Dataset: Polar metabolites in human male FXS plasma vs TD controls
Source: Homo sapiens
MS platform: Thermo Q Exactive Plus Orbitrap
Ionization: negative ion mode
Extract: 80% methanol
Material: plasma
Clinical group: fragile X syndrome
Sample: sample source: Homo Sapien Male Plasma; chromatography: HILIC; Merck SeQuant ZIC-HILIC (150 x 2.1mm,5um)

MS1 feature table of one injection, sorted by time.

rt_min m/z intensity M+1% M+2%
14.19 79.029 7.0e4 - -
14.21 94.992 6.4e5 - -
14.21 94.003 2.3e5 - -
14.21 137.046 1.1e5 - -
14.21 169.051 9.7e4 - -
14.21 172.965 8.7e4 - -
14.21 170.046 7.8e4 - -
14.21 97.003 7.1e4 - -
14.21 149.054 7.0e4 - -
14.21 93.045 6.8e4 - -
14.21 186.067 6.8e4 - -
14.21 182.046 6.7e4 - -
14.26 172.949 1.0e5 - -
14.38 84.019 7.8e4 - -
14.38 175.954 6.6e4 - -
14.46 133.051 5.7e5 - -
14.46 204.089 1.1e5 - -
14.46 97.003 8.3e4 - -
14.46 117.045 8.2e4 - -
14.46 123.030 8.0e4 - -
14.46 212.057 7.4e4 - -
14.50 94.992 6.7e5 - -
14.55 237.091 2.4e5 - -
14.55 152.001 1.3e5 - -
14.55 377.086 6.6e4 - -
14.58 133.051 3.0e5 - -
14.58 172.949 1.0e5 - -
14.60 95.012 6.8e4 - -
14.62 94.971 7.1e4 - -
14.65 94.976 1.3e5 - -
14.65 89.036 8.9e4 - -
14.65 172.965 8.7e4 - -
14.70 131.034 8.4e5 7 -
14.70 98.035 1.1e5 - -
14.70 118.004 7.8e4 - -
14.70 165.041 7.2e4 - -
14.70 215.057 7.2e4 - -
14.70 79.029 6.7e4 - -
14.72 135.067 9.8e4 - -
14.72 169.051 9.2e4 - -
14.72 172.051 9.1e4 - -
14.72 170.046 8.1e4 - -
14.72 190.062 8.1e4 - -
14.72 165.066 7.1e4 - -
14.75 158.071 8.9e4 - -
14.75 209.934 7.5e4 - -
14.77 131.034 7.1e5 - -
14.77 84.019 7.5e4 - -
14.79 172.950 9.4e4 - -
14.82 94.992 7.1e5 - -
14.82 94.982 1.6e5 - -
14.87 192.078 6.8e4 - -
14.87 180.077 6.6e4 - -
15.03 94.992 7.8e5 - -
15.03 172.949 9.7e4 - -
15.06 94.976 1.4e5 - -
15.18 133.051 6.6e5 - -
15.18 104.024 1.2e5 - -
15.18 177.041 1.2e5 - -
15.18 137.046 1.1e5 - -
15.18 79.029 1.1e5 - -
15.18 211.073 1.1e5 - -
15.18 172.949 1.0e5 - -
15.18 172.951 1.0e5 - -
15.18 185.046 9.9e4 - -
15.18 155.036 9.3e4 - -
15.18 176.082 8.7e4 - -
15.18 149.054 8.7e4 - -
15.18 155.045 8.3e4 - -
15.18 109.003 8.2e4 - -
15.18 188.093 7.3e4 - -
15.18 167.057 7.3e4 - -
15.18 168.077 6.9e4 - -
15.18 215.057 6.9e4 - -
15.18 91.039 6.6e4 - -
15.20 94.040 8.0e4 - -
15.23 131.035 7.8e5 - -
15.23 94.003 2.3e5 - -
15.23 76.003 1.3e5 - -
15.23 165.077 9.8e4 - -
15.23 84.019 9.4e4 - -
15.23 126.019 8.3e4 - -
15.23 126.030 8.3e4 - -
15.23 136.014 7.0e4 - -
15.23 118.004 7.0e4 - -
15.30 142.040 1.1e5 - -
15.30 199.073 9.5e4 - -
15.30 170.046 8.1e4 - -
15.30 190.062 8.1e4 - -
15.30 115.029 7.8e4 - -
15.30 192.078 6.8e4 - -
15.32 165.041 8.5e4 - -
15.32 141.030 7.7e4 - -
15.32 117.045 7.0e4 - -
15.40 94.992 8.6e5 - -
15.42 108.032 7.0e4 - -
15.49 94.976 1.4e5 - -
15.54 172.949 1.0e5 - -
15.59 343.995 1.7e5 - -
15.59 273.891 1.2e5 - -
